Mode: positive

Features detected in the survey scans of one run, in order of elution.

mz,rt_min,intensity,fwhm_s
420.759,9.21,4.1e0,5
186.967,9.22,7.5e1,3
154.994,9.22,2.4e1,4
138.988,9.22,1.1e1,7
159.970,9.23,2.0e1,10
118.960,9.23,3.0e0,6
241.887,9.25,4.4e1,11
115.965,9.25,2.9e1,3
117.962,9.25,2.4e1,10
102.087,9.25,8.8e0,6
277.175,9.25,7.1e0,5
171.149,9.25,6.1e0,4
101.016,9.25,3.0e0,4
128.953,9.26,8.4e1,11
109.018,9.26,5.1e0,4
114.970,9.28,1.3e1,2
101.063,9.28,7.6e0,5
169.984,9.29,3.4e1,8
140.999,9.29,2.0e1,5
110.516,9.29,9.1e0,5
125.984,9.29,4.4e0,5
157.044,9.29,4.1e0,4
129.953,9.30,8.1e0,3
113.965,9.31,9.4e1,32
169.979,9.31,2.9e1,4
147.919,9.32,4.1e0,3
111.520,9.33,2.4e1,7
159.964,9.33,1.9e1,5
102.043,9.33,3.0e0,4
154.998,9.33,3.8e1,3
411.154,9.33,2.0e0,5
139.993,9.34,3.8e1,8
112.519,9.34,1.6e1,6
354.847,9.35,3.0e0,4
130.966,9.36,9.0e1,5
111.984,9.36,4.1e1,9
114.967,9.36,1.8e1,4
109.022,9.37,4.1e0,5
100.508,9.38,3.3e1,20
170.980,9.38,9.1e0,3
137.982,9.38,7.1e0,6
155.990,9.38,6.1e0,2
100.959,9.38,3.0e0,5
203.052,9.39,3.0e0,3
110.021,9.39,3.6e1,5
243.887,9.40,1.8e1,5
149.034,9.40,9.1e0,6
245.852,9.40,6.1e0,3
270.886,9.41,8.4e0,5
185.998,9.41,6.1e0,4
113.519,9.41,4.1e0,7
111.814,9.42,2.0e0,3
258.890,9.44,2.8e1,11
112.511,9.44,1.5e1,4
186.963,9.44,9.4e1,14
101.970,9.44,4.1e0,8
110.017,9.45,4.7e1,9
171.995,9.45,2.6e1,10
110.520,9.45,1.0e1,5
273.877,9.45,3.0e0,4
130.969,9.46,8.6e1,30
111.517,9.46,2.3e1,6
167.998,9.46,5.1e0,4
160.995,9.46,4.1e0,2
115.967,9.47,3.9e1,17
148.979,9.47,7.1e0,3
124.953,9.47,4.1e0,5
147.968,9.48,7.1e0,8
131.936,9.48,5.7e0,3
304.910,9.49,5.1e0,4
128.956,9.50,8.9e1,14
169.979,9.50,2.7e1,3
159.971,9.51,2.6e1,5
113.018,9.52,2.5e1,12
112.957,9.52,1.9e1,10
117.942,9.52,1.1e1,5
142.988,9.53,1.2e1,6
410.768,9.53,6.1e0,4
237.943,9.53,4.1e0,4
518.731,9.53,2.0e0,5
131.961,9.54,9.1e0,3
101.010,9.54,7.1e0,7
124.957,9.55,8.1e0,6
113.965,9.56,9.7e1,26
127.972,9.56,9.1e0,3
102.095,9.56,6.8e0,4
186.963,9.58,8.0e1,6
126.957,9.58,1.3e1,3
129.979,9.58,4.1e0,5
100.509,9.59,3.8e1,11
139.985,9.60,5.1e1,4
145.942,9.60,2.0e1,4
242.879,9.60,9.9e0,3
153.990,9.60,1.8e1,4
153.008,9.61,6.1e0,4
111.515,9.62,2.1e1,3
109.515,9.62,4.1e0,4
169.978,9.64,3.1e1,5
112.958,9.65,1.8e1,4
313.922,9.65,4.3e0,4
